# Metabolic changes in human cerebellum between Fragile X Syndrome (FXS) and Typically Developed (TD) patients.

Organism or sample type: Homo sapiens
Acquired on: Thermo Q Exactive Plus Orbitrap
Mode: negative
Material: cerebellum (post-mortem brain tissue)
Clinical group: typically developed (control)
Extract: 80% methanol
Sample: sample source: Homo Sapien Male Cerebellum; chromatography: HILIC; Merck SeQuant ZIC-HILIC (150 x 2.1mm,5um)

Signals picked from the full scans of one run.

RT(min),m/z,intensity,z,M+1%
3.14,83.024,6.4e5,-,-
3.14,131.035,2.8e5,-,-
3.16,121.028,3.7e5,1,8
3.19,93.033,1.5e6,-,-
3.19,190.054,9.5e5,-,-
3.21,107.035,6.5e5,-,-
3.21,121.040,4.2e5,1,9
3.28,117.055,2.8e5,1,7
3.31,80.964,2.7e5,-,-
3.33,93.033,1.5e6,-,-
3.33,117.927,3.6e5,-,-
3.38,83.024,7.2e5,-,-
3.38,94.979,3.5e5,-,-
3.38,80.964,2.9e5,-,-
3.39,230.013,1.2e6,1,10
3.48,106.040,2.2e6,-,-
3.48,143.107,3.1e5,-,-
3.48,91.029,2.9e5,-,-
3.50,93.033,1.4e6,-,-
3.50,129.091,6.1e5,-,-
3.53,117.928,4.1e5,-,-
3.53,80.964,2.9e5,-,-
3.60,93.033,1.4e6,-,-
3.60,145.051,7.9e5,1,8
3.60,109.040,7.5e5,1,5
3.60,132.056,6.5e5,1,7
3.60,91.029,3.6e5,-,-
3.60,131.035,3.4e5,-,-
3.60,157.051,3.0e5,-,-
3.60,171.067,2.9e5,-,-
3.60,148.051,2.8e5,1,7
3.60,136.051,2.8e5,-,-
3.60,120.056,2.7e5,-,-
3.60,130.040,2.6e5,-,-
3.63,107.035,1.2e6,1,4
3.63,143.107,3.4e5,-,-
3.63,134.035,2.9e5,-,-
3.68,94.979,3.8e5,-,-
3.70,106.040,2.0e6,-,-
3.70,129.091,6.8e5,-,-
3.77,109.040,3.4e5,-,-
3.80,94.979,4.0e5,-,-
3.87,80.964,2.9e5,-,-
3.89,117.927,4.5e5,-,-
3.92,83.024,4.6e5,-,-
3.92,161.913,4.1e5,-,-
3.94,132.056,4.8e5,-,-
3.94,94.979,4.0e5,-,-
3.97,106.040,2.5e6,-,-
3.97,117.927,4.6e5,-,-
3.99,146.965,2.9e5,-,-
4.02,111.019,4.8e6,1,5
4.02,93.033,1.5e6,-,-
4.02,83.024,1.3e6,-,-
4.02,107.035,1.3e6,-,-
4.02,109.040,1.0e6,1,5
4.02,145.051,8.8e5,-,-
4.02,132.056,8.1e5,-,-
4.02,91.029,5.2e5,-,-
4.02,134.035,4.3e5,-,-
4.02,82.029,3.9e5,-,-
4.02,136.051,3.8e5,-,-
4.02,131.035,3.7e5,-,-
4.02,92.024,3.6e5,-,-
4.02,148.051,3.4e5,-,-
4.02,120.056,3.4e5,-,-
4.02,186.078,3.4e5,-,-
4.02,150.066,3.1e5,-,-
4.02,163.062,3.1e5,-,-
4.02,123.055,3.1e5,-,-
4.02,171.067,3.1e5,-,-
4.02,157.051,2.9e5,-,-
4.02,105.045,2.8e5,-,-
4.02,130.040,2.7e5,-,-
4.02,124.050,2.6e5,-,-
4.02,175.062,2.6e5,-,-
4.04,143.107,3.2e5,-,-
4.16,146.965,2.6e5,-,-
4.19,94.979,3.7e5,-,-
4.24,103.039,1.8e6,1,4
4.26,117.927,4.2e5,-,-
4.26,80.964,2.8e5,-,-
4.29,106.040,2.1e6,-,-
4.29,83.024,5.4e5,-,-
4.36,117.927,3.9e5,-,-
4.38,106.040,1.4e6,-,-
4.38,132.056,3.5e5,-,-
4.38,145.051,2.9e5,-,-
4.46,117.927,4.0e5,-,-
4.48,93.033,1.4e6,-,-
4.48,134.046,3.1e5,-,-
4.53,94.979,4.5e5,-,-
4.55,107.035,9.1e5,1,4
4.55,318.029,8.8e5,-,-
4.55,132.056,5.3e5,-,-
4.55,112.050,3.0e5,-,-
4.55,80.964,2.9e5,-,-
4.55,131.035,2.9e5,-,-
4.58,218.103,3.6e6,1,10
4.60,281.099,4.5e5,1,13
4.63,145.051,6.0e5,-,-
4.63,91.029,2.6e5,-,-
4.67,112.050,1.9e6,1,5
4.77,130.050,3.6e5,-,-
4.82,106.040,9.8e5,-,-
4.82,117.927,4.7e5,-,-
4.82,190.071,3.7e5,1,10
4.82,181.050,2.9e5,1,12
4.85,306.058,2.0e6,1,10
4.85,360.998,4.4e5,1,17
4.87,164.071,5.6e6,1,1
4.87,106.040,2.2e6,-,-
4.87,111.019,1.1e6,1,5
4.87,243.062,1.0e6,1,10
4.87,165.074,5.4e5,1,5
4.87,145.051,4.8e5,-,-
4.87,132.056,4.6e5,-,-
4.87,133.991,4.2e5,1,5
4.87,131.035,2.7e5,-,-
4.89,80.964,2.8e5,-,-
4.99,103.039,1.8e6,-,-
4.99,94.979,5.6e5,-,-
4.99,117.927,4.9e5,-,-
4.99,143.107,3.4e5,-,-
5.01,129.091,6.9e5,-,-
5.01,115.075,5.0e5,-,-
5.04,106.040,2.5e6,1,5
5.04,89.023,1.6e6,-,-
5.04,93.033,1.5e6,-,-
5.04,107.035,8.6e5,-,-
5.04,83.024,6.1e5,-,-
5.04,109.040,5.8e5,-,-
5.04,145.051,5.5e5,-,-
5.06,91.039,1.2e6,-,-
5.06,80.964,2.9e5,-,-
5.08,136.033,7.1e5,1,3
5.11,117.927,4.6e5,-,-
5.11,235.956,2.7e5,1,18
5.13,135.030,1.4e7,1,5
5.13,107.035,6.7e5,-,-
5.13,145.051,3.8e5,-,-
5.13,92.024,3.1e5,-,-
5.14,234.956,3.3e6,-,-
5.14,293.052,6.8e5,1,11
5.16,115.075,4.8e5,-,-
5.16,157.012,3.9e5,-,-
5.18,160.061,2.9e5,-,-
5.18,220.008,2.7e5,-,-
5.20,89.023,6.5e7,1,5
5.23,106.040,1.7e6,-,-
5.23,80.964,3.4e5,-,-
5.23,143.107,3.2e5,-,-
5.25,89.023,9.1e7,-,-
5.25,131.090,3.4e5,-,-
5.25,100.932,3.2e5,-,-
5.25,87.007,3.1e5,-,-
5.25,187.041,2.7e5,-,-
5.28,194.905,8.9e5,-,-
5.30,146.965,4.7e5,-,-
5.30,136.891,3.4e5,-,-
5.35,130.086,1.1e7,1,0
5.35,131.090,7.0e5,1,7
5.37,143.107,3.5e5,-,-
5.42,89.023,1.1e7,-,-
5.42,146.965,9.5e5,-,-
5.42,161.913,5.9e5,-,-
5.45,106.040,1.4e6,-,-
5.45,109.039,3.5e5,-,-
5.52,117.927,4.5e5,-,-
5.57,89.023,2.8e6,-,-
5.59,217.083,8.2e5,1,7
5.59,94.979,7.4e5,-,-
5.64,267.074,1.2e6,1,12
5.64,129.091,6.8e5,-,-
5.64,145.051,3.1e5,-,-
5.66,94.979,7.0e5,-,-
5.66,143.107,3.6e5,-,-
5.66,176.056,3.1e5,-,-
5.67,227.960,2.4e6,-,-
5.69,128.034,1.9e7,1,6
5.69,93.033,1.5e6,-,-
5.71,80.964,2.9e5,-,-
5.74,106.040,2.5e6,1,6
5.74,107.035,8.5e5,-,-
5.74,129.091,6.9e5,-,-
5.74,109.040,6.7e5,1,3
5.74,145.051,5.9e5,-,-
5.74,83.024,5.6e5,-,-
5.74,136.051,2.8e5,-,-
5.74,91.029,2.7e5,-,-
5.74,134.035,2.6e5,-,-
5.74,148.051,2.5e5,-,-
5.78,148.043,1.9e6,1,9
5.78,117.927,4.5e5,-,-
5.78,100.932,3.2e5,-,-
5.81,143.107,3.4e5,-,-
5.83,203.082,1.7e6,1,12
5.91,93.033,1.5e6,-,-
5.93,129.091,7.4e5,-,-
5.93,146.965,3.6e5,-,-
